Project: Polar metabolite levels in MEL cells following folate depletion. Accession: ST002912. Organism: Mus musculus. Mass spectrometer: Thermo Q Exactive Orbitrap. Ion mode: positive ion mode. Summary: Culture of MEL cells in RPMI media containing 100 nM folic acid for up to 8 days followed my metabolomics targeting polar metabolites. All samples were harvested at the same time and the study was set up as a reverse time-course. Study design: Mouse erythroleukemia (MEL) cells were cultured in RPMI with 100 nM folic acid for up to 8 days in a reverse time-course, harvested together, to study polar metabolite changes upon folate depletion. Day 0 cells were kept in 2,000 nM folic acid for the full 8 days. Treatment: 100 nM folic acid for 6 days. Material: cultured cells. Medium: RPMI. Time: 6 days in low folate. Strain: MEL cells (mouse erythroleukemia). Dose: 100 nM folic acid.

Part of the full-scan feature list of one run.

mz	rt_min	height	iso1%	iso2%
211.064	8.66	7.0e5	18	-
265.139	8.66	5.2e5	-	-
314.034	8.66	3.0e5	-	-
230.113	8.66	2.8e5	-	-
144.029	8.66	2.7e5	-	-
248.113	8.66	1.4e5	-	-
203.066	8.66	1.3e5	-	-
256.102	8.66	1.2e5	-	-
312.986	8.66	6.6e4	-	-
288.005	8.66	6.3e4	-	-
341.008	8.66	6.1e4	22	-
474.104	8.66	5.2e4	-	-
270.064	8.66	5.1e4	-	-
346.124	8.68	1.4e5	-	-
332.045	8.68	1.4e5	-	-
392.011	8.68	5.6e4	-	-
228.071	8.70	7.3e5	-	-
360.140	8.70	2.9e5	7	-
233.026	8.70	2.1e5	-	-
975.826	8.70	2.1e5	-	-
157.013	8.70	1.9e5	-	-
191.103	8.70	1.9e5	-	-
74.060	8.70	1.8e5	-	-
716.024	8.70	1.6e5	-	-
118.050	8.70	1.5e5	-	-
314.084	8.70	1.3e5	-	-
362.101	8.70	1.3e5	-	-
380.048	8.70	1.2e5	-	-
296.024	8.70	7.9e4	-	-
336.326	8.70	7.3e4	-	-
458.236	8.70	6.2e4	-	-
293.106	8.70	5.5e4	-	-
337.050	8.70	5.1e4	-	-
329.105	8.72	1.9e5	-	-
328.113	8.72	6.7e4	-	-
320.081	8.72	5.5e4	-	-
301.074	8.74	5.2e5	-	-
337.160	8.74	4.5e5	-	-
181.038	8.74	3.9e5	-	-
147.029	8.74	3.2e5	-	-
144.066	8.74	2.7e5	-	-
375.198	8.74	2.6e5	-	-
552.059	8.74	2.3e5	-	-
311.090	8.74	2.2e5	-	-
718.020	8.74	2.2e5	-	-
386.146	8.74	1.5e5	-	-
343.005	8.74	1.4e5	-	-
226.055	8.74	1.4e5	-	-
129.018	8.74	1.4e5	-	-
79.006	8.74	1.3e5	-	-
345.002	8.74	1.3e5	-	-
128.034	8.74	1.3e5	-	-
603.065	8.74	1.2e5	-	-
344.206	8.74	9.4e4	-	-
408.079	8.74	9.3e4	-	-
269.976	8.74	9.2e4	-	-
178.071	8.74	9.1e4	-	-
263.146	8.74	8.8e4	-	-
341.044	8.74	7.9e4	-	-
309.094	8.74	7.6e4	-	-
266.142	8.74	7.3e4	-	-
333.150	8.74	6.9e4	-	-
256.821	8.74	6.6e4	-	-
277.180	8.74	6.2e4	-	-
383.217	8.74	6.1e4	-	-
294.118	8.74	6.0e4	-	-
290.002	8.74	5.8e4	-	-
430.229	8.74	5.8e4	-	-
292.102	8.76	5.9e5	-	-
122.027	8.78	7.2e5	-	-
224.093	8.78	6.9e5	-	-
721.054	8.78	6.8e5	-	-
85.028	8.78	6.5e5	-	-
162.076	8.78	6.3e5	-	-
450.047	8.78	4.6e5	-	-
495.062	8.78	3.6e5	-	-
289.041	8.78	3.3e5	-	-
79.229	8.78	2.6e5	-	-
173.056	8.78	2.4e5	-	-
307.026	8.78	2.1e5	-	-
102.128	8.78	2.0e5	-	-
207.097	8.78	1.9e5	-	-
79.228	8.78	1.8e5	-	-
275.135	8.78	1.6e5	-	-
465.061	8.78	1.3e5	-	-
339.139	8.78	1.3e5	-	-
536.165	8.78	1.1e5	-	-
358.170	8.78	1.0e5	-	-
445.054	8.78	8.5e4	-	-
332.146	8.80	7.1e5	-	-
330.139	8.80	1.8e5	-	-
380.112	8.81	7.5e5	-	-
383.115	8.81	6.9e5	-	-
142.048	8.81	6.9e5	-	-
391.053	8.81	6.5e5	-	-
393.050	8.81	6.1e5	-	-
518.038	8.81	5.5e5	21	-
549.136	8.81	5.2e5	-	-
395.047	8.81	5.1e5	-	-
164.085	8.81	5.0e5	-	-
976.075	8.81	4.0e5	-	-
389.056	8.81	3.8e5	-	-
97.028	8.81	2.9e5	-	-
605.062	8.81	2.8e5	-	-
344.041	8.81	2.8e5	-	-
457.125	8.81	2.7e5	-	-
311.108	8.81	2.6e5	-	-
397.045	8.81	1.7e5	-	-
490.119	8.81	1.3e5	-	-
414.064	8.83	4.8e5	-	-
292.156	8.83	2.3e5	-	-
304.586	8.85	7.7e5	-	-
422.050	8.85	7.6e5	-	-
71.073	8.85	7.1e5	-	-
258.157	8.85	4.9e5	-	-
447.050	8.85	3.7e5	-	-
316.055	8.85	3.4e5	-	-
412.117	8.85	2.7e5	-	-
318.077	8.87	4.6e5	-	-
457.139	8.87	3.2e5	-	-
273.094	8.89	6.9e5	-	-
469.197	8.89	6.2e5	-	-
166.063	8.89	5.4e5	-	-
270.110	8.89	3.2e5	-	-
468.141	8.89	2.9e5	-	-
524.136	8.89	2.8e5	-	-
261.174	8.91	7.2e5	-	-
401.639	8.93	4.6e5	-	-
448.163	8.93	4.2e5	-	-
384.065	8.93	3.0e5	-	-
537.694	8.93	2.9e5	-	-
534.186	8.95	1.9e5	-	-
277.083	8.97	7.5e5	-	-
158.165	8.97	6.5e5	-	-
239.139	8.97	4.3e5	-	-
316.162	8.97	3.8e5	-	-
258.563	8.97	3.7e5	-	-
398.158	8.97	3.3e5	-	-
388.080	8.97	3.0e5	-	-
257.973	9.00	7.4e5	-	-
133.063	9.00	5.9e5	-	-
251.124	9.00	5.4e5	-	-
396.157	9.00	4.6e5	-	-
539.200	9.00	4.4e5	-	-
258.055	9.00	4.3e5	-	-
389.179	9.00	3.0e5	-	-
102.128	9.00	3.0e5	-	-
260.039	9.02	1.2e5	-	-
441.062	9.02	7.7e4	-	-
164.085	9.04	3.1e5	-	-
97.991	9.04	2.7e5	-	-
353.120	9.04	2.7e5	-	-
405.208	9.04	2.4e5	-	-
386.168	9.06	6.5e5	-	-
298.064	9.06	2.6e5	-	-
696.142	9.08	6.7e5	-	-
184.181	9.08	5.1e5	-	-
343.153	9.08	3.7e5	-	-
116.071	9.08	3.5e5	-	-
309.129	9.08	2.1e5	-	-
258.152	9.08	1.7e5	-	-
340.153	9.08	1.5e5	-	-
524.136	9.08	1.4e5	-	-
228.195	9.12	6.7e5	-	-
194.085	9.12	3.8e5	-	-
83.060	9.12	3.7e5	-	-
468.141	9.12	3.0e5	-	-
114.091	9.12	2.3e5	-	-
258.064	9.12	1.8e5	-	-
194.077	9.12	1.6e5	-	-
320.115	9.12	1.6e5	-	-
350.075	9.12	1.6e5	-	-
372.238	9.12	8.0e4	-	-
414.064	9.12	7.6e4	-	-
214.032	9.15	3.9e5	-	-
302.071	9.15	3.8e5	-	-
123.040	9.15	3.8e5	-	-
128.107	9.15	3.3e5	-	-
284.196	9.15	2.7e5	-	-
157.134	9.15	2.5e5	-	-
273.253	9.15	2.1e5	-	-
143.154	9.15	2.0e5	-	-
339.344	9.15	1.5e5	-	-
307.026	9.15	1.5e5	-	-
398.110	9.15	1.4e5	-	-
342.072	9.15	1.0e5	-	-
444.308	9.15	9.6e4	-	-
301.074	9.15	9.5e4	-	-
420.332	9.15	8.9e4	-	-
297.058	9.15	8.8e4	-	-
464.373	9.15	7.2e4	-	-
386.026	9.15	6.8e4	-	-
290.268	9.15	6.4e4	-	-
448.362	9.15	6.4e4	-	-
443.168	9.15	5.1e4	-	-
376.128	9.17	5.3e5	23	-
370.052	9.17	4.4e5	11	-
377.203	9.17	1.6e5	-	-
436.342	9.17	1.3e5	23	-
426.047	9.17	1.2e5	-	-
526.431	9.17	6.6e4	-	-
88.076	9.19	4.8e5	-	-
209.077	9.19	4.6e5	-	-
190.107	9.19	3.7e5	-	-
72.081	9.19	2.8e5	-	-
89.107	9.19	2.7e5	-	-
383.399	9.19	2.7e5	-	-
172.116	9.19	2.7e5	-	-
330.139	9.19	2.6e5	-	-
253.103	9.19	2.4e5	-	-
465.106	9.19	1.4e5	52	-
125.071	9.19	1.2e5	-	-
386.146	9.19	1.1e5	-	-
364.117	9.19	9.3e4	-	-
469.070	9.19	8.6e4	-	-
471.230	9.19	8.0e4	-	-
358.201	9.19	6.4e4	-	-
350.326	9.19	6.3e4	-	-
399.346	9.19	6.1e4	-	-
441.567	9.19	6.0e4	-	-
417.040	9.19	5.6e4	-	-
434.334	9.19	5.6e4	-	-
399.145	9.19	5.5e4	-	-
261.108	9.21	4.3e5	-	-
170.058	9.23	7.4e5	-	-
320.090	9.23	6.7e5	17	-
130.159	9.23	4.9e5	-	-
235.634	9.23	4.8e5	-	-
278.032	9.23	3.1e5	-	-
276.196	9.23	3.0e5	-	-
180.087	9.23	2.6e5	-	-
560.078	9.23	2.4e5	-	-
73.901	9.23	2.1e5	-	-
279.158	9.23	2.1e5	-	-
694.125	9.23	1.7e5	-	-
170.096	9.23	1.6e5	-	-
257.153	9.23	1.4e5	-	-
116.053	9.23	1.3e5	-	-
282.039	9.23	1.1e5	-	-
335.064	9.23	1.1e5	-	-
350.121	9.23	1.1e5	-	-
365.087	9.23	1.0e5	-	-
329.145	9.23	9.5e4	-	-
256.175	9.23	9.3e4	-	-
409.183	9.23	8.9e4	-	-
460.269	9.23	8.0e4	-	-
304.161	9.23	7.7e4	-	-
384.549	9.23	7.7e4	-	-
300.201	9.23	7.6e4	-	-
332.330	9.23	7.3e4	-	-
300.644	9.23	6.6e4	-	-
394.352	9.23	6.5e4	-	-
415.211	9.23	6.4e4	-	-
542.068	9.27	5.8e5	19	-
136.062	9.27	5.7e5	-	-
226.050	9.27	2.9e5	-	-
428.036	9.27	2.7e5	-	-
172.133	9.27	2.6e5	-	-
358.164	9.27	2.5e5	8	-
210.072	9.27	2.4e5	-	-
189.123	9.27	2.3e5	-	-
524.057	9.27	1.5e5	-	-
901.456	9.27	1.5e5	-	-
284.079	9.27	1.5e5	-	-
455.117	9.27	1.3e5	-	-
470.261	9.27	1.2e5	-	-
252.144	9.27	1.1e5	-	-
431.384	9.27	1.1e5	-	-
272.172	9.27	1.0e5	-	-
438.378	9.27	9.0e4	-	-
339.264	9.27	8.6e4	-	-
344.227	9.27	8.4e4	-	-
429.136	9.27	6.6e4	-	-
433.578	9.27	6.5e4	-	-
279.118	9.27	6.4e4	-	-
387.152	9.27	6.3e4	-	-
311.185	9.27	6.0e4	-	-
460.240	9.27	5.8e4	-	-
445.742	9.27	5.6e4	-	-
331.030	9.27	5.5e4	-	-
374.130	9.29	1.7e5	-	-
382.115	9.29	7.5e4	-	-
298.039	9.31	5.7e5	-	-
309.048	9.31	5.5e5	-	-
210.061	9.31	4.9e5	-	-
442.127	9.31	4.8e5	8	-
110.027	9.31	3.4e5	-	-
152.032	9.31	3.4e5	-	-
399.250	9.31	3.3e5	-	-
283.067	9.31	2.9e5	3	-
73.901	9.31	2.8e5	-	-
191.040	9.31	2.2e5	-	-
315.114	9.31	2.1e5	-	-
331.092	9.31	1.9e5	-	-
456.165	9.31	1.5e5	-	-
367.149	9.31	1.5e5	-	-
477.162	9.31	1.4e5	-	-
288.119	9.31	1.0e5	-	-
462.181	9.31	9.3e4	-	-
263.002	9.31	9.0e4	-	-
379.072	9.31	8.9e4	-	-
532.383	9.31	8.9e4	-	-
482.405	9.31	8.8e4	-	-
424.570	9.31	8.1e4	-	-
266.123	9.31	7.8e4	-	-
343.294	9.31	7.6e4	-	-
283.059	9.32	1.1e5	-	-
467.054	9.32	1.0e5	-	-
348.140	9.34	4.9e5	19	-
130.010	9.34	4.8e5	-	-
293.145	9.34	4.8e5	-	-
185.032	9.34	4.4e5	-	-
345.077	9.34	4.0e5	25	-
220.081	9.34	3.2e5	-	-
256.013	9.34	3.1e5	-	-
151.048	9.34	2.6e5	-	-
848.133	9.34	2.1e5	-	-
296.043	9.34	1.8e5	-	-
75.031	9.34	1.8e5	-	-
537.087	9.34	1.5e5	-	-
385.172	9.34	1.5e5	-	-
521.110	9.34	1.3e5	-	-
313.143	9.34	1.3e5	-	-
281.134	9.34	1.2e5	-	-
285.180	9.34	1.1e5	-	-
297.058	9.34	1.1e5	-	-
333.086	9.34	8.6e4	-	-
315.127	9.36	2.6e5	-	-
389.178	9.36	1.2e5	-	-
147.087	9.38	7.0e5	-	-
149.083	9.38	6.5e5	-	-
171.077	9.38	5.8e5	-	-
281.061	9.38	5.4e5	22	-
85.028	9.38	4.7e5	-	-
377.028	9.38	3.4e5	-	-
112.039	9.38	2.8e5	-	-
351.056	9.38	2.4e5	-	-
167.154	9.38	2.3e5	-	-
214.986	9.38	2.0e5	-	-
85.052	9.38	1.8e5	-	-
347.066	9.38	1.4e5	-	-
433.331	9.38	1.3e5	-	-
536.166	9.38	1.1e5	-	-
282.040	9.38	1.0e5	-	-
415.043	9.38	1.0e5	-	-
416.067	9.40	2.5e5	-	-
439.551	9.40	5.3e4	27	-
131.047	9.42	7.2e5	-	-
507.126	9.42	6.0e5	25	-
130.089	9.42	5.4e5	-	-
146.980	9.42	4.7e5	-	-
147.058	9.42	3.9e5	-	-
130.057	9.42	3.6e5	-	-
366.065	9.42	1.8e5	-	-
390.096	9.42	1.4e5	-	-
506.130	9.42	1.4e5	-	-
527.567	9.42	1.1e5	-	-
353.076	9.42	1.1e5	-	-
488.358	9.42	1.0e5	-	-
277.102	9.42	9.5e4	-	-
361.182	9.46	4.1e5	7	-
331.062	9.46	2.5e5	-	-
130.039	9.46	1.7e5	-	-
423.111	9.46	1.7e5	-	-
412.089	9.46	1.4e5	-	-
495.101	9.46	1.3e5	9	-
297.084	9.46	1.2e5	-	-
132.077	9.46	1.2e5	-	-
278.086	9.46	1.1e5	-	-
482.405	9.46	9.9e4	-	-
318.025	9.46	9.3e4	-	-
497.124	9.46	8.6e4	-	-
368.082	9.49	6.9e5	18	-
394.078	9.49	5.5e5	6	-
442.089	9.49	1.9e5	-	-
386.092	9.49	1.0e5	-	-
451.158	9.49	9.0e4	-	-
365.012	9.49	8.2e4	-	-
404.111	9.49	7.9e4	-	-
297.109	9.49	7.0e4	-	-
393.082	9.51	1.1e5	-	-
492.113	9.53	5.9e5	-	-
177.031	9.53	3.9e5	-	-
483.109	9.53	3.5e5	29	-
233.077	9.53	2.9e5	-	-
250.047	9.53	2.8e5	-	-
373.037	9.53	2.4e5	-	-
190.107	9.53	1.9e5	-	-
317.078	9.53	1.7e5	-	-
545.092	9.53	1.7e5	13	-
347.039	9.53	1.6e5	-	-
367.007	9.53	1.3e5	-	-
158.154	9.53	1.3e5	-	-
396.027	9.53	1.2e5	-	-
255.058	9.53	1.0e5	-	-
345.127	9.53	1.0e5	-	-
292.972	9.53	1.0e5	-	-
363.061	9.53	8.4e4	-	-
400.016	9.53	7.9e4	-	-
309.129	9.53	7.4e4	-	-
